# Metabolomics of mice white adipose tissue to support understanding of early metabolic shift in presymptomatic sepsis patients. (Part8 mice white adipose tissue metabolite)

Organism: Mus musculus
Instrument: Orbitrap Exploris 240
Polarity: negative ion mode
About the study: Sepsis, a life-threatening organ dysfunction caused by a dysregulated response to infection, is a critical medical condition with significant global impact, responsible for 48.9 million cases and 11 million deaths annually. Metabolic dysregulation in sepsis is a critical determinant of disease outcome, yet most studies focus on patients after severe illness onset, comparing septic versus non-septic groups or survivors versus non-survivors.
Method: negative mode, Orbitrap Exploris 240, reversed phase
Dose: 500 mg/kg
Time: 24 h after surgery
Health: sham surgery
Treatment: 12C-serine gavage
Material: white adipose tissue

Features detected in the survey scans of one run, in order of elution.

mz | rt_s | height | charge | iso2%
295.882 | 511 | 4.4e4 | - | -
127.942 | 511 | 4.2e4 | - | -
309.857 | 511 | 3.4e4 | - | -
365.884 | 511 | 3.4e4 | - | -
203.074 | 511 | 3.3e4 | - | -
778.711 | 511 | 3.2e4 | - | -
132.923 | 511 | 3.0e4 | - | -
180.919 | 511 | 2.9e4 | - | -
316.948 | 512 | 9.0e4 | - | -
233.861 | 512 | 7.7e4 | - | -
212.882 | 512 | 6.0e4 | - | -
318.798 | 512 | 5.2e4 | - | -
214.880 | 512 | 3.7e4 | - | -
343.893 | 512 | 3.2e4 | - | -
483.792 | 512 | 3.0e4 | - | -
557.813 | 512 | 2.9e4 | - | -
220.896 | 512 | 1.0e5 | - | -
378.918 | 512 | 9.8e4 | - | -
223.900 | 512 | 9.2e4 | - | -
247.902 | 512 | 8.6e4 | - | -
174.908 | 512 | 8.0e4 | - | -
102.934 | 512 | 6.2e4 | - | -
210.867 | 512 | 6.2e4 | - | -
514.894 | 512 | 5.3e4 | - | -
237.873 | 512 | 4.5e4 | - | -
756.740 | 512 | 4.0e4 | - | -
417.849 | 512 | 3.6e4 | - | -
89.941 | 512 | 3.5e4 | - | -
630.764 | 512 | 3.0e4 | - | -
222.901 | 513 | 5.0e4 | - | -
288.936 | 513 | 3.7e4 | - | -
87.925 | 513 | 3.7e4 | - | -
187.889 | 513 | 3.6e4 | - | -
474.192 | 513 | 3.0e4 | - | -
251.914 | 513 | 2.8e4 | - | -
150.877 | 514 | 1.3e5 | - | -
173.909 | 514 | 7.6e4 | - | -
190.888 | 514 | 5.9e4 | - | -
260.917 | 514 | 5.4e4 | - | -
593.795 | 514 | 5.4e4 | - | -
266.896 | 514 | 4.7e4 | - | -
647.047 | 514 | 4.6e4 | - | -
165.933 | 514 | 4.6e4 | - | -
517.779 | 514 | 4.2e4 | - | -
141.868 | 514 | 3.7e4 | - | -
324.908 | 514 | 3.2e4 | - | -
145.935 | 514 | 3.2e4 | - | -
187.873 | 514 | 3.0e4 | - | -
350.838 | 514 | 2.9e4 | - | -
328.891 | 514 | 2.9e4 | - | -
285.853 | 514 | 2.9e4 | - | -
154.974 | 514 | 2.8e4 | - | -
494.815 | 514 | 2.7e4 | - | -
114.918 | 514 | 1.0e5 | - | -
511.828 | 514 | 5.9e4 | - | -
443.083 | 514 | 5.7e4 | - | -
161.894 | 514 | 5.2e4 | - | -
382.131 | 514 | 5.0e4 | - | -
136.984 | 514 | 4.9e4 | - | -
309.153 | 514 | 4.0e4 | - | -
579.059 | 514 | 3.8e4 | - | -
182.902 | 514 | 3.5e4 | - | -
281.903 | 515 | 6.7e4 | - | -
353.849 | 515 | 6.5e4 | - | -
511.071 | 515 | 4.7e4 | - | -
436.132 | 515 | 3.7e4 | - | -
519.778 | 515 | 3.6e4 | - | -
390.873 | 515 | 3.5e4 | - | -
305.910 | 515 | 3.4e4 | - | -
126.905 | 515 | 2.7e4 | - | -
228.846 | 516 | 1.3e5 | - | -
163.847 | 516 | 1.2e5 | - | -
122.894 | 516 | 9.6e4 | - | -
131.951 | 516 | 7.5e4 | - | -
183.856 | 516 | 7.4e4 | - | -
162.893 | 516 | 7.3e4 | - | -
447.972 | 516 | 7.2e4 | - | -
433.128 | 516 | 6.0e4 | - | -
193.857 | 516 | 5.6e4 | - | -
269.877 | 516 | 4.4e4 | - | -
165.844 | 516 | 4.4e4 | - | -
235.933 | 516 | 3.5e4 | - | -
330.899 | 516 | 3.1e4 | - | -
146.884 | 516 | 3.0e4 | - | -
458.001 | 516 | 1.4e5 | - | -
102.934 | 516 | 7.7e4 | - | -
207.976 | 516 | 6.4e4 | - | -
523.775 | 516 | 5.4e4 | - | -
327.906 | 516 | 3.6e4 | - | -
320.834 | 516 | 3.3e4 | - | -
306.908 | 516 | 2.9e4 | - | -
219.950 | 517 | 8.4e4 | - | -
210.884 | 517 | 7.9e4 | - | -
233.155 | 517 | 6.2e4 | - | -
348.839 | 517 | 3.6e4 | - | -
271.874 | 517 | 3.4e4 | - | -
344.864 | 517 | 2.7e4 | - | -
622.761 | 518 | 6.4e4 | - | -
256.921 | 518 | 4.4e4 | - | -
305.860 | 518 | 4.0e4 | - | -
